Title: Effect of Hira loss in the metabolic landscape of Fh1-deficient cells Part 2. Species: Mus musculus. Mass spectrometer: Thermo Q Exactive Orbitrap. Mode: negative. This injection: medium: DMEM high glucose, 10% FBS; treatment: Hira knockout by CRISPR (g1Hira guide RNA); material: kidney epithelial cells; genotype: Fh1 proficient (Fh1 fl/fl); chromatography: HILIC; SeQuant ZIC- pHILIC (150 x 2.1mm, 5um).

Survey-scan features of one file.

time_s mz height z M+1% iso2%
7 102.064 4.9e5 - - -
12 73.030 7.4e5 - - -
14 84.009 4.3e5 - - -
14 103.999 3.9e5 - - -
18 98.025 5.9e5 - - -
19 117.019 4.7e5 - - -
23 87.009 3.7e5 - - -
26 73.030 8.1e5 - - -
26 85.030 5.5e5 - - -
30 106.041 1.3e5 - - -
33 103.999 4.2e5 - - -
33 87.009 3.5e5 - - -
37 98.025 5.6e5 - - -
40 85.030 5.4e5 - - -
40 101.025 2.3e5 - - -
42 87.009 3.4e5 - - -
43 380.187 6.6e4 - - -
49 106.041 1.1e5 - - -
51 73.030 7.3e5 - - -
53 94.981 9.5e5 - - -
57 80.965 3.1e5 - - -
57 101.064 7.5e4 - - -
60 73.030 8.1e5 - - -
60 85.030 5.5e5 - - -
66 101.064 7.1e4 - - -
69 123.902 9.1e4 - - -
69 235.122 8.9e4 - - -
70 833.520 9.0e5 - - -
70 758.499 7.2e5 1 39 -
70 810.531 6.1e5 1 52 -
70 769.504 6.0e5 1 48 -
70 465.305 5.7e5 1 29 -
70 743.489 4.8e5 1 52 -
70 784.516 4.5e5 1 49 -
70 489.278 3.4e5 - - -
70 808.513 3.4e5 1 47 -
70 795.519 3.4e5 1 58 -
70 799.550 3.4e5 1 67 -
70 719.489 3.0e5 - - -
70 840.578 2.4e5 1 42 30
70 831.505 2.1e5 1 83 -
70 873.549 2.1e5 1 56 -
70 869.557 1.9e5 - - -
70 821.534 1.6e5 1 39 -
70 819.520 1.6e5 - - -
70 793.506 1.5e5 - - -
70 767.488 1.3e5 1 54 -
70 393.769 1.3e5 - - -
70 791.488 9.1e4 - - -
70 741.473 8.8e4 - - -
70 180.067 7.8e4 - - -
71 772.527 8.9e5 - - -
71 857.521 7.9e5 1 55 -
71 732.483 7.4e5 1 49 12
71 797.535 7.0e5 1 56 -
71 720.498 4.8e5 - - -
71 535.284 4.6e5 1 37 -
71 807.505 3.9e5 - - -
71 717.473 2.8e5 1 51 -
71 806.500 2.6e5 - - -
71 673.481 2.5e5 - - -
71 744.555 2.5e5 1 54 -
71 782.499 1.5e5 - - -
71 881.520 1.4e5 1 67 -
71 855.504 1.2e5 - - -
71 805.489 1.0e5 - - -
71 823.548 7.2e4 - - -
72 740.526 6.9e5 1 49 -
72 768.558 6.3e5 - - -
72 738.509 6.2e5 1 51 -
72 365.343 2.7e5 1 26 -
72 421.228 2.4e5 - - -
72 702.545 1.8e5 - - -
72 892.573 1.8e5 1 66 -
72 339.327 1.7e5 - - -
72 609.475 1.7e5 - - -
72 508.474 1.1e5 - - -
72 671.418 9.9e4 - - -
72 672.470 9.5e4 - - -
72 617.420 8.9e4 - - -
73 742.541 8.0e5 1 47 -
73 752.562 6.1e5 1 45 -
73 599.360 4.3e5 - - -
73 339.200 2.7e5 - - -
73 856.609 2.4e5 1 53 -
73 728.560 2.4e5 - - -
73 644.600 2.1e5 1 57 -
73 712.494 2.1e5 - - -
73 313.079 1.7e5 - - -
73 367.359 1.7e5 - - -
73 327.234 1.5e5 - - -
73 473.401 1.5e5 1 45 -
73 535.521 1.4e5 - - -
73 653.407 1.3e5 - - -
73 669.403 1.1e5 - - -
73 409.312 1.0e5 - - -
73 850.563 1.0e5 - - -
73 816.577 9.1e4 - - -
73 700.498 8.1e4 - - -
73 687.412 7.7e4 - - -
75 714.509 8.2e5 1 44 -
75 870.590 8.0e5 1 45 -
75 868.573 7.0e5 1 44 -
75 534.490 6.9e5 1 35 -
75 726.546 6.8e5 1 41 -
75 716.525 6.4e5 1 46 12
75 325.185 5.9e5 1 21 -
75 828.578 5.5e5 1 40 -
75 872.606 5.4e5 1 47 -
75 536.506 5.1e5 1 40 -
75 806.556 4.8e5 1 46 21
75 688.494 4.3e5 1 39 -
75 700.530 4.2e5 - - -
75 866.557 4.0e5 1 54 -
75 273.128 3.8e5 2 24 -
75 854.592 3.6e5 1 54 -
75 832.608 3.4e5 1 51 28
75 840.541 3.4e5 1 57 -
75 698.515 3.2e5 1 25 -
75 645.451 3.1e5 1 48 -
75 826.562 3.0e5 1 53 -
75 736.493 2.5e5 1 50 -
75 804.541 2.4e5 1 45 -
75 721.504 2.4e5 - - -
75 894.589 2.3e5 1 60 -
75 896.603 1.5e5 - - -
75 635.491 1.2e5 - - -
75 637.506 1.2e5 - - -
75 858.624 1.2e5 - - -
75 643.435 1.0e5 - - -
75 618.584 9.9e4 - - -
75 287.239 9.5e4 - - -
75 91.179 9.3e4 - - -
75 465.289 9.2e4 - - -
75 88.062 9.2e4 - - -
75 329.249 9.1e4 - - -
75 449.136 8.8e4 - - -
76 804.578 9.6e5 1 48 -
76 776.550 6.9e5 1 41 -
76 698.559 5.6e5 1 46 -
76 830.593 5.4e5 1 55 -
76 802.562 4.4e5 1 59 -
76 671.467 2.9e5 - - -
76 305.249 2.8e5 - - -
76 832.572 2.7e5 1 50 -
76 852.576 2.7e5 1 62 -
76 769.560 2.7e5 1 41 -
76 778.525 2.6e5 1 43 -
76 874.619 2.5e5 1 40 -
76 311.100 2.2e5 - - -
76 754.576 2.2e5 1 51 -
76 309.280 2.2e5 - - -
76 814.525 1.8e5 - - -
76 433.141 1.5e5 - - -
76 307.265 1.4e5 - - -
76 267.233 1.2e5 - - -
76 483.275 1.0e5 - - -
76 417.360 9.1e4 - - -
77 311.169 8.4e5 1 18 -
77 696.499 2.4e5 1 45 -
77 686.478 2.3e5 - - -
77 834.585 2.0e5 1 48 -
77 672.499 1.7e5 - - -
77 600.363 1.7e5 - - -
77 303.233 1.2e5 - - -
77 355.286 1.0e5 - - -
77 507.274 9.9e4 - - -
77 402.135 9.2e4 - - -
77 88.064 9.0e4 - - -
77 703.549 7.7e4 - - -
78 761.548 5.2e5 1 41 -
78 250.145 4.5e5 - - -
78 342.229 4.0e5 1 23 -
78 279.233 3.9e5 - - -
78 344.245 3.4e5 - - -
78 297.153 3.3e5 - - -
78 269.249 3.2e5 1 25 -
78 701.535 2.0e5 - - -
78 850.610 1.8e5 - - -
78 735.531 1.8e5 - - -
78 299.260 1.8e5 - - -
78 616.472 1.6e5 - - -
78 225.186 1.5e5 - - -
78 736.532 1.4e5 - - -
78 328.232 1.4e5 - - -
78 311.296 1.2e5 - - -
78 360.240 1.1e5 - - -
78 219.187 1.1e5 - - -
78 646.615 9.9e4 - - -
78 353.201 8.4e4 - - -
80 341.306 5.7e5 1 24 -
80 269.132 5.2e5 1 24 -
80 326.234 4.3e5 - - -
80 241.218 3.9e5 - - -
80 389.328 3.6e5 1 27 -
80 509.289 3.5e5 1 26 -
80 209.086 2.6e5 - - -
80 297.244 2.3e5 - - -
80 343.322 2.3e5 - - -
80 269.213 1.7e5 - - -
80 415.344 1.6e5 - - -
80 379.155 1.3e5 - - -
80 311.223 1.3e5 - - -
80 674.485 1.2e5 - - -
80 333.221 1.2e5 - - -
80 780.537 1.2e5 - - -
80 247.170 1.2e5 - - -
81 315.291 8.9e5 1 22 -
81 309.171 5.4e5 - - -
81 404.151 5.2e5 1 30 -
81 277.145 5.0e5 - - -
81 239.060 4.1e5 - - -
81 236.106 2.0e5 - - -
81 619.290 2.0e5 - - -
81 239.129 2.0e5 - - -
81 349.145 2.0e5 - - -
81 223.134 1.7e5 - - -
81 295.134 1.6e5 - - -
81 524.300 1.6e5 - - -
81 279.160 1.5e5 - - -
81 481.258 1.5e5 - - -
81 374.140 1.4e5 - - -
81 258.153 1.1e5 - - -
81 313.275 8.7e4 - - -
82 343.171 8.8e5 1 27 -
82 199.170 6.7e5 1 13 -
82 244.138 4.9e5 - - -
82 597.305 4.6e5 1 37 -
82 365.140 4.4e5 1 21 -
82 269.140 2.8e5 - - -
82 221.155 2.5e5 - - -
82 315.254 2.2e5 - - -
82 522.284 2.2e5 - - -
82 357.150 2.1e5 - - -
82 271.228 2.1e5 - - -
82 423.078 1.9e5 - - -
82 213.186 1.8e5 - - -
82 359.166 1.7e5 - - -
82 271.119 1.5e5 - - -
82 358.224 1.4e5 - - -
82 571.290 1.4e5 - - -
82 199.134 1.3e5 - - -
82 291.161 1.1e5 - - -
82 183.139 1.1e5 - - -
82 71.014 1.0e5 - - -
82 322.166 9.7e4 - - -
82 98.814 8.8e4 - - -
82 298.073 8.7e4 - - -
82 359.281 8.2e4 - - -
82 329.234 6.9e4 - - -
83 353.049 8.3e5 1 20 -
83 621.306 5.7e5 1 42 -
83 429.081 4.4e5 1 23 -
83 411.240 3.4e5 1 22 -
83 524.279 3.2e5 1 29 -
83 464.315 1.8e5 - - -
83 427.235 1.4e5 - - -
83 462.300 1.3e5 - - -
83 261.135 1.2e5 - - -
83 421.242 9.3e4 - - -
83 595.290 9.3e4 - - -
85 253.145 4.4e5 - - -
85 599.322 3.8e5 1 29 -
85 241.145 3.2e5 - - -
85 135.067 2.9e5 - - -
85 409.224 1.7e5 - - -
85 526.295 1.7e5 - - -
85 593.274 1.5e5 - - -
85 213.150 1.4e5 - - -
85 494.253 1.1e5 - - -
85 224.057 1.0e5 - - -
85 215.129 1.0e5 - - -
85 313.239 9.6e4 - - -
85 257.140 7.2e4 - - -
86 582.342 8.6e5 1 33 -
86 500.279 5.7e5 1 33 -
86 584.358 5.0e5 1 33 -
86 502.295 2.3e5 - - -
86 569.274 1.6e5 - - -
86 372.161 1.3e5 - - -
86 303.145 1.1e5 - - -
86 207.139 9.6e4 - - -
86 568.363 9.6e4 - - -
86 606.342 9.2e4 - - -
87 458.240 9.2e5 1 25 -
87 554.311 5.8e5 1 28 -
87 436.284 4.1e5 - - -
87 480.310 3.4e5 1 26 -
87 211.134 1.7e5 - - -
87 375.159 1.4e5 - - -
87 498.290 1.3e5 - - -
87 409.237 1.3e5 - - -
87 498.264 1.2e5 - - -
87 438.300 1.2e5 - - -
87 435.252 1.1e5 - - -
87 474.263 1.0e5 - - -
87 286.138 9.7e4 - - -
87 580.325 9.5e4 - - -
87 407.221 8.2e4 - - -
89 478.295 4.0e5 1 30 -
89 450.263 2.1e5 - - -
89 542.347 1.5e5 - - -
89 373.143 1.4e5 - - -
89 253.087 1.3e5 - - -
89 528.294 1.3e5 - - -
89 262.145 1.3e5 - - -
89 402.178 1.2e5 - - -
89 173.118 1.1e5 - - -
89 604.327 8.4e4 - - -
89 540.332 7.2e4 - - -
90 221.118 7.1e5 1 15 -
90 249.171 4.2e5 - - -
90 242.176 3.2e5 - - -
90 452.279 2.0e5 - - -
90 167.038 1.8e5 - - -
90 166.041 1.4e5 - - -
90 185.118 1.4e5 - - -
90 240.144 1.1e5 - - -
90 193.087 1.1e5 - - -
90 235.122 1.1e5 - - -
90 119.071 1.0e5 - - -
90 167.108 9.9e4 - - -
90 355.177 9.8e4 - - -
90 153.092 9.1e4 - - -
90 328.156 8.9e4 - - -
90 149.010 7.0e4 - - -
91 238.109 5.0e5 - - -
91 381.204 3.2e5 - - -
91 386.183 1.7e5 - - -
91 307.167 1.6e5 - - -
91 201.113 1.2e5 - - -
91 353.161 1.2e5 - - -
91 633.377 1.1e5 - - -
91 198.077 9.9e4 - - -
91 123.902 9.5e4 - - -
91 405.192 8.3e4 - - -
91 101.064 6.6e4 - - -
92 171.103 8.5e5 - - -
92 188.075 6.6e5 - - -
92 191.129 1.6e5 - - -
92 378.242 1.5e5 - - -
92 241.108 1.3e5 - - -
92 182.010 1.2e5 - - -
92 239.093 1.2e5 - - -
92 260.129 1.1e5 - - -
92 196.098 9.3e4 - - -
92 159.103 9.3e4 - - -
92 152.072 9.0e4 - - -
92 189.113 8.2e4 - - -
94 160.044 9.4e5 - - -
94 236.093 8.2e5 - - -
94 220.065 8.1e5 - - -
94 172.098 4.6e5 - - -
94 157.087 3.6e5 - - -
94 289.093 3.3e5 - - -
94 226.108 2.6e5 - - -
94 215.093 2.6e5 - - -
94 199.098 2.3e5 - - -
94 296.114 2.2e5 - - -
94 211.098 2.1e5 - - -
94 187.097 2.0e5 - - -
94 227.093 2.0e5 - - -
94 192.066 1.9e5 - - -
94 227.129 1.9e5 - - -
94 257.103 1.8e5 - - -
94 229.108 1.7e5 - - -
94 206.082 1.6e5 - - -
94 199.061 1.6e5 - - -
94 155.071 1.5e5 - - -
94 211.061 1.4e5 - - -
94 224.093 1.2e5 - - -
94 269.103 1.0e5 - - -
94 145.087 9.8e4 - - -
94 197.082 9.6e4 - - -
94 125.061 9.1e4 - - -
94 124.122 8.4e4 - - -
95 85.030 6.0e5 - - -
95 188.093 5.6e5 - - -
95 153.072 4.0e5 - - -
95 156.067 3.7e5 - - -
95 170.082 2.2e5 - - -
95 142.051 2.2e5 - - -
95 138.086 2.0e5 - - -
95 243.087 1.8e5 - - -
95 131.071 1.7e5 - - -
95 158.082 1.4e5 - - -
95 258.146 1.2e5 - - -
95 312.146 1.1e5 - - -
95 217.108 1.0e5 - - -
96 115.040 7.2e5 1 10 -
96 84.009 6.8e5 - - -
96 310.130 6.0e5 1 18 -
96 394.171 5.0e5 1 17 -
96 244.119 3.8e5 - - -
96 201.077 3.7e5 - - -
96 205.064 3.7e5 - - -
96 366.166 3.4e5 - - -
96 147.030 2.9e5 - - -
96 189.077 2.1e5 - - -
96 311.114 1.9e5 - - -
